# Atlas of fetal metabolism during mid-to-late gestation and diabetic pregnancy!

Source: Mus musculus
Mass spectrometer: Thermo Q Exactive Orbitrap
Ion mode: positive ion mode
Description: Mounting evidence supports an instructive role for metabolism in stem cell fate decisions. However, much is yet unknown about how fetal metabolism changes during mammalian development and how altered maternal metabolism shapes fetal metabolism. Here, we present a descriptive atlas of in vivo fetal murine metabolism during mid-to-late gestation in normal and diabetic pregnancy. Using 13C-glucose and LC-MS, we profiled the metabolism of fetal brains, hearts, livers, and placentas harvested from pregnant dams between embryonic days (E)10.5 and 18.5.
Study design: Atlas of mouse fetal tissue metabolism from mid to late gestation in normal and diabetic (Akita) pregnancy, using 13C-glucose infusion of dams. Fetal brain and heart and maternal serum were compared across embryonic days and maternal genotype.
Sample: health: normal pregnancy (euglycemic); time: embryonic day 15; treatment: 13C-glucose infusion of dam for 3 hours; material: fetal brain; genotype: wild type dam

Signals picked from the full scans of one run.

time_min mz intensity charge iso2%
17.07 352.9201 4.7e3 - -
17.07 138.0660 4.3e3 - -
17.07 239.1484 4.0e3 - -
17.07 177.0856 4.0e3 - -
17.07 298.9592 3.9e3 - -
17.07 394.9670 3.7e3 - -
17.13 212.1772 5.5e4 - -
17.13 162.0703 1.5e4 - -
17.13 199.9957 1.0e4 - -
17.13 102.0132 7.2e3 - -
17.13 222.9651 5.7e3 - -
17.13 337.9398 5.6e3 - -
17.13 419.8914 5.5e3 - -
17.13 147.1682 5.1e3 - -
17.13 223.9857 4.7e3 - -
17.13 143.0700 4.6e3 - -
17.13 110.0714 3.8e3 - -
17.13 245.1489 3.4e3 - -
17.19 144.0427 7.4e3 - -
17.19 462.8814 4.8e3 - -
17.19 216.1591 4.4e3 - -
17.19 172.1692 4.1e3 - -
17.19 221.0736 4.1e3 - -
17.19 179.0101 4.0e3 - -
17.25 212.1145 1.2e4 - -
17.25 212.0704 9.5e3 - -
17.25 271.2260 5.1e3 - -
17.30 438.8391 8.9e3 - -
17.30 321.9121 5.6e3 - -
17.30 121.9730 5.0e3 - -
17.30 135.0802 4.3e3 - -
17.30 280.2626 3.8e3 - -
17.41 374.9023 2.9e4 1 -
17.41 418.8919 2.6e4 - -
17.41 196.9665 1.0e4 - -
17.41 140.9588 5.9e3 - -
17.41 356.0048 5.4e3 - -
17.41 167.0466 4.3e3 - -
17.47 296.9252 3.0e4 - -
17.47 422.8632 1.6e4 - -
17.47 202.0682 1.1e4 - -
17.47 178.9683 8.5e3 - -
17.47 222.9458 6.8e3 - -
17.47 95.0399 5.5e3 - -
17.47 112.0758 4.2e3 - -
17.47 153.0504 4.0e3 - -
17.47 88.0582 3.2e3 - -
17.53 219.9824 3.2e4 - -
17.53 212.0099 2.2e4 - -
17.53 126.0525 1.4e4 - -
17.53 458.8848 8.4e3 - -
17.53 359.9211 8.0e3 - -
17.53 215.9730 7.0e3 - -
17.53 536.8616 7.0e3 - -
17.53 299.9557 5.4e3 - -
17.53 205.1179 4.5e3 - -
17.53 261.9453 4.3e3 - -
17.59 212.1285 4.2e4 - -
17.59 203.9554 2.8e4 - -
17.59 212.0681 5.7e3 - -
17.59 161.9985 5.5e3 - -
17.59 226.1793 4.4e3 - -
17.59 186.0451 4.4e3 - -
17.59 338.8938 3.9e3 - -
17.65 340.9147 2.2e4 - -
17.65 378.8733 1.1e4 - -
17.65 278.9272 5.8e3 - -
17.65 260.9113 5.5e3 - -
17.65 180.9037 4.9e3 - -
17.65 458.8453 4.3e3 - -
17.71 120.9723 3.9e4 - -
17.71 218.8950 8.3e3 - -
17.71 212.1183 8.2e3 - -
17.71 154.9899 7.0e3 - -
17.71 146.9253 6.4e3 - -
17.71 240.9181 6.1e3 - -
17.71 198.9614 5.9e3 - -
17.71 544.8024 5.8e3 - -
17.76 212.0620 4.0e4 - -
17.76 162.9287 3.3e4 - -
17.76 195.9824 2.8e4 - -
17.76 384.9042 1.0e4 - -
17.76 266.9140 6.7e3 - -
17.76 122.9698 4.9e3 - -
17.76 522.8222 4.8e3 - -
17.82 256.0582 3.6e4 - -
17.82 406.8863 2.0e4 - -
17.82 136.9496 1.7e4 - -
17.82 524.8558 1.1e4 - -
17.82 306.9276 8.5e3 - -
17.82 462.8569 8.4e3 - -
17.82 490.8686 6.1e3 - -
17.82 284.8662 5.6e3 - -
17.82 200.9504 4.2e3 - -
17.82 138.0703 4.2e3 - -
17.82 228.9095 4.2e3 - -
17.82 138.0660 3.9e3 - -
17.82 216.1228 3.9e3 - -
17.87 186.9437 7.4e4 1 15
17.87 202.9213 6.9e4 - -
17.87 268.8926 4.3e4 - -
17.87 164.9298 3.9e4 - -
17.87 218.9481 2.9e4 - -
17.87 362.8966 2.3e4 - -
17.87 296.0507 1.6e4 - -
17.87 362.0221 1.2e4 - -
17.87 262.9375 1.2e4 - -
17.87 340.0403 1.2e4 - -
17.87 166.9746 1.2e4 - -
17.87 328.9092 1.1e4 - -
17.87 528.8281 1.0e4 - -
17.87 384.8789 7.4e3 - -
17.87 298.9211 6.9e3 - -
17.87 608.8384 6.8e3 - -
17.87 204.9224 6.5e3 - -
17.87 264.9329 5.6e3 - -
17.87 280.9105 5.4e3 - -
17.87 92.0710 5.3e3 - -
17.87 252.0483 5.0e3 - -
17.87 252.0245 4.2e3 - -
17.87 185.1534 3.4e3 - -
17.93 226.9359 6.2e4 1 14
17.93 292.9074 4.1e4 1 -
17.93 250.9324 2.5e4 - -
17.93 308.8851 2.3e4 - -
17.93 226.9038 1.7e4 - -
17.93 186.9115 1.6e4 - -
17.93 284.9193 1.1e4 - -
17.93 212.0529 1.1e4 - -
17.93 402.0148 9.2e3 - -
17.93 306.9013 8.5e3 - -
17.93 450.8497 8.1e3 - -
17.93 424.0222 6.8e3 - -
17.93 550.8112 5.5e3 - -
17.93 188.0270 5.2e3 - -
17.93 692.8202 4.7e3 - -
17.99 89.1077 2.0e5 - -
17.99 158.1649 1.7e5 - -
17.99 484.8940 4.2e4 - -
17.99 206.9430 3.9e4 - -
17.99 358.8789 2.8e4 - -
17.99 180.9636 2.4e4 - -
17.99 398.8716 2.2e4 - -
17.99 212.0582 2.2e4 - -
17.99 464.8431 1.8e4 - -
17.99 374.8562 1.5e4 - -
17.99 414.8481 1.1e4 - -
17.99 530.8133 9.8e3 - -
17.99 266.8962 9.4e3 - -
17.99 636.7781 7.8e3 - -
17.99 546.7918 6.7e3 - -
17.99 480.8192 6.6e3 - -
17.99 168.0434 6.5e3 - -
17.99 270.8935 5.0e3 - -
17.99 294.9221 4.8e3 - -
18.04 312.9063 2.3e4 - -
18.04 356.8962 1.9e4 - -
18.04 286.9275 1.1e4 - -
18.04 440.8758 8.0e3 - -
18.11 212.1737 2.8e4 - -
18.11 378.8783 1.7e4 - -
18.11 444.8495 1.2e4 - -
18.11 570.8086 9.0e3 - -
18.11 506.8495 8.0e3 - -
18.11 168.9696 7.5e3 - -
18.11 139.0291 7.2e3 - -
18.11 484.8414 6.4e3 - -
18.11 146.1173 5.5e3 - -
18.11 136.0755 5.0e3 - -
18.16 159.1682 1.5e4 - -
18.16 782.7737 1.2e4 - -
18.16 706.3380 1.2e4 - -
18.16 405.1983 1.2e4 - -
18.16 612.8363 1.1e4 - -
18.16 128.9473 8.2e3 - -
18.16 678.7860 5.9e3 - -
18.22 526.8818 1.5e5 1 5
18.22 632.8458 1.2e5 1 -
18.22 486.8634 8.8e4 1 -
18.22 380.8735 7.1e4 - -
18.22 424.8632 7.1e4 - -
18.22 570.8455 6.9e4 - -
18.22 446.8450 6.3e4 - -
18.22 674.8368 5.2e4 1 -
18.22 758.8189 4.5e4 1 -
18.22 663.8457 4.4e4 - -
18.22 621.8547 4.0e4 - -
18.22 842.8012 3.9e4 - -
18.22 676.8095 3.8e4 - -
18.22 590.8545 3.6e4 - -
18.22 769.8095 3.2e4 - -
18.22 685.8278 3.2e4 - -
18.22 727.8187 3.2e4 - -
18.22 747.8280 3.2e4 - -
18.22 811.8008 2.8e4 - -
18.22 601.8456 2.7e4 - -
18.22 906.7741 2.7e4 - -
18.22 552.8091 2.7e4 - -
18.22 853.7916 2.5e4 - -
18.22 486.8377 2.2e4 - -
18.22 579.8637 2.1e4 - -
18.22 614.8101 2.0e4 - -
18.22 873.8010 1.8e4 - -
18.22 862.8107 1.8e4 - -
18.22 780.8009 1.8e4 - -
18.22 559.8548 1.7e4 - -
18.22 946.7931 1.6e4 - -
18.22 979.7656 1.6e4 - -
18.22 358.8918 1.4e4 - -
18.22 864.7819 1.3e4 - -
18.22 990.7558 1.3e4 - -
18.22 801.3112 1.2e4 2 -
18.22 948.7644 1.1e4 - -
18.22 927.2852 1.0e4 - -
18.22 528.8538 1.0e4 - -
18.22 90.1111 1.0e4 - -
18.22 759.3211 9.7e3 2 -
18.22 664.3474 8.6e3 - -
18.22 623.8277 8.6e3 - -
18.22 675.3383 8.6e3 2 -
18.22 592.8007 8.1e3 - -
18.22 581.8363 7.9e3 - -
18.22 537.8728 7.6e3 - -
18.22 707.8089 7.6e3 - -
18.22 957.7843 7.3e3 - -
18.22 633.3473 7.3e3 - -
18.22 612.8121 7.1e3 - -
18.22 844.7723 6.4e3 - -
18.22 658.7730 6.1e3 - -
18.22 147.1682 5.2e3 - -
18.22 288.1950 4.5e3 - -
18.28 380.8992 1.9e5 1 -
18.28 340.8809 1.4e5 - -
18.28 716.8278 1.2e5 1 -
18.28 402.8813 1.1e5 - -
18.28 548.8637 1.0e5 1 -
18.28 800.8100 9.2e4 1 -
18.28 464.8815 7.4e4 - -
18.28 884.7923 7.1e4 1 -
18.28 140.9712 6.5e4 - -
18.28 654.8276 6.3e4 1 -
18.28 252.9276 6.1e4 - -
18.28 610.8638 6.1e4 - -
18.28 694.8458 5.9e4 1 -
18.28 968.7746 4.4e4 - -
18.28 705.8369 4.4e4 - -
18.28 142.0053 4.2e4 - -
18.28 442.8995 4.2e4 - -
18.28 778.8280 4.1e4 - -
18.28 738.8095 4.0e4 - -
18.28 822.7917 3.4e4 - -
18.28 926.7839 3.2e4 - -
18.28 592.8272 3.1e4 - -
18.28 105.0425 3.0e4 - -
18.28 508.8454 2.9e4 - -
18.28 208.9381 2.9e4 - -
18.28 643.8367 2.9e4 - -
18.28 698.7921 2.6e4 - -
18.28 895.7833 2.5e4 - -
18.28 789.8191 2.5e4 - -
18.28 228.9505 2.5e4 - -
18.28 937.7749 2.2e4 - -
18.28 831.8105 2.1e4 - -
18.28 530.8291 2.0e4 - -
18.28 128.9584 1.8e4 - -
18.28 212.0329 1.7e4 - -
18.28 696.8186 1.6e4 - -
18.28 636.7920 1.6e4 - -
18.28 257.0988 1.4e4 - -
18.28 915.7935 1.3e4 - -
18.28 760.7908 1.3e4 - -
18.28 128.9693 1.3e4 - -
18.28 665.8184 1.1e4 - -
18.28 717.3294 1.1e4 2 -
18.28 928.7556 1.0e4 - -
18.28 843.3019 1.0e4 - -
18.28 168.9398 1.0e4 - -
18.28 885.2945 9.8e3 2 -
18.28 165.0117 9.8e3 - -
18.28 875.7723 9.3e3 - -
18.28 854.2936 9.1e3 - -
18.28 118.0056 8.6e3 - -
18.28 622.3565 8.2e3 - -
18.28 720.7748 8.0e3 - -
18.28 517.8637 8.0e3 - -
18.28 168.9530 7.9e3 - -
18.28 728.3209 6.4e3 - -
18.28 896.2844 5.9e3 - -
18.33 274.9353 1.9e5 - -
18.33 358.9173 1.3e5 - -
18.33 212.9353 7.3e4 - -
18.33 72.0814 4.8e4 - -
18.33 184.9609 1.8e4 - -
18.33 216.0660 1.8e4 - -
18.33 147.9978 1.8e4 - -
18.33 143.9845 1.4e4 - -
18.33 168.8873 1.1e4 - -
18.33 934.7705 1.0e4 - -
18.33 168.9382 9.6e3 - -
18.33 104.0085 8.5e3 - -
18.33 903.7696 8.5e3 - -
18.33 168.9219 6.7e3 - -
18.33 385.1457 5.2e3 - -
18.39 128.9915 2.9e4 - -
18.39 724.8150 2.0e4 - -
18.39 128.9485 1.8e4 - -
18.39 640.8321 1.8e4 - -
18.39 766.8049 1.7e4 - -
18.39 808.7963 1.6e4 - -
18.39 850.7877 1.5e4 - -
18.39 169.0037 1.2e4 - -
18.39 819.7869 1.2e4 - -
18.39 713.8230 1.2e4 - -
18.39 629.8415 1.1e4 - -
18.39 892.7786 9.2e3 - -
18.39 797.8053 8.7e3 - -
18.39 693.8147 8.6e3 - -
18.39 861.7792 8.3e3 - -
18.45 648.8197 3.2e4 - -
18.45 732.8012 3.2e4 - -
18.45 564.8375 3.0e4 - -
18.45 396.8475 2.5e4 - -
18.45 502.8371 2.4e4 - -
18.45 710.8196 2.1e4 - -
18.45 626.8375 1.9e4 - -
18.45 462.8186 1.8e4 - -
18.45 586.8192 1.7e4 - -
18.50 250.8910 1.7e5 - -
18.50 312.8910 1.0e5 - -
18.50 290.8833 7.9e4 - -
18.50 334.8728 7.6e4 - -
18.50 396.8732 5.2e4 - -
18.50 542.8555 5.0e4 - -
18.50 356.8547 3.9e4 - -
18.50 290.9092 3.8e4 - -
18.50 418.8554 2.6e4 - -
18.50 374.8913 2.5e4 - -
18.50 186.9177 2.5e4 - -
18.50 480.8555 2.0e4 - -
18.50 268.9015 1.7e4 - -
18.50 224.9118 1.3e4 - -
18.56 350.8468 5.1e4 - -
18.56 306.8572 5.1e4 - -
18.56 558.8293 4.2e4 - -
18.56 412.8471 3.7e4 - -
18.56 228.9092 3.6e4 - -
18.56 372.8286 2.7e4 - -
18.56 268.8628 1.9e4 - -
18.56 272.0322 1.6e4 - -
18.56 84.9117 1.5e4 - -
18.56 222.9167 1.1e4 - -
18.56 112.9799 1.1e4 - -
18.56 86.9090 6.6e3 - -
18.63 266.8649 1.3e5 - -
18.63 328.8650 7.0e4 - -
18.63 366.8209 3.8e4 - -
18.63 322.8312 3.8e4 - -
18.63 428.8212 3.6e4 - -
18.63 574.8034 3.4e4 - -
18.63 156.9452 2.2e4 - -
18.63 712.7148 1.9e4 - -
18.63 490.8214 1.7e4 - -
18.63 390.8652 1.7e4 - -
18.63 308.8810 9.4e3 - -
18.63 178.9021 9.2e3 - -
18.63 136.9460 9.1e3 - -
18.63 144.9091 9.0e3 - -
18.63 228.0062 7.8e3 - -
18.68 122.9455 1.5e5 - -
18.68 344.8389 8.3e4 - -
18.68 306.8832 5.1e4 - -
18.68 202.8916 5.0e4 - -
18.68 244.8830 4.5e4 - -
18.68 590.7774 4.0e4 - -
18.68 628.7332 2.9e4 - -
18.68 728.6889 2.4e4 - -
18.68 346.8368 1.9e4 - -
18.68 160.8927 1.8e4 - -
18.68 528.7770 1.8e4 - -
18.68 828.6447 1.5e4 - -
18.68 144.8805 1.4e4 - -
18.68 592.7755 1.2e4 - -
18.68 384.7927 1.0e4 - -
18.68 212.1155 6.9e3 - -
18.74 282.8388 1.6e5 - -
18.74 606.7513 4.8e4 - -
18.74 382.7949 4.4e4 - -
18.74 644.7072 4.0e4 1 44
18.74 160.8465 3.5e4 - -
18.74 506.7954 2.8e4 - -
18.74 406.8393 2.5e4 - -
18.74 94.9191 2.2e4 - -
18.74 544.7511 2.1e4 - -
18.74 608.7496 2.0e4 - -
18.74 706.7067 1.9e4 - -
18.74 726.6824 1.1e4 - -
18.74 766.6438 9.7e3 - -
18.74 808.6603 6.6e3 - -
18.74 634.7148 6.5e3 - -
18.79 444.7950 4.6e4 - -
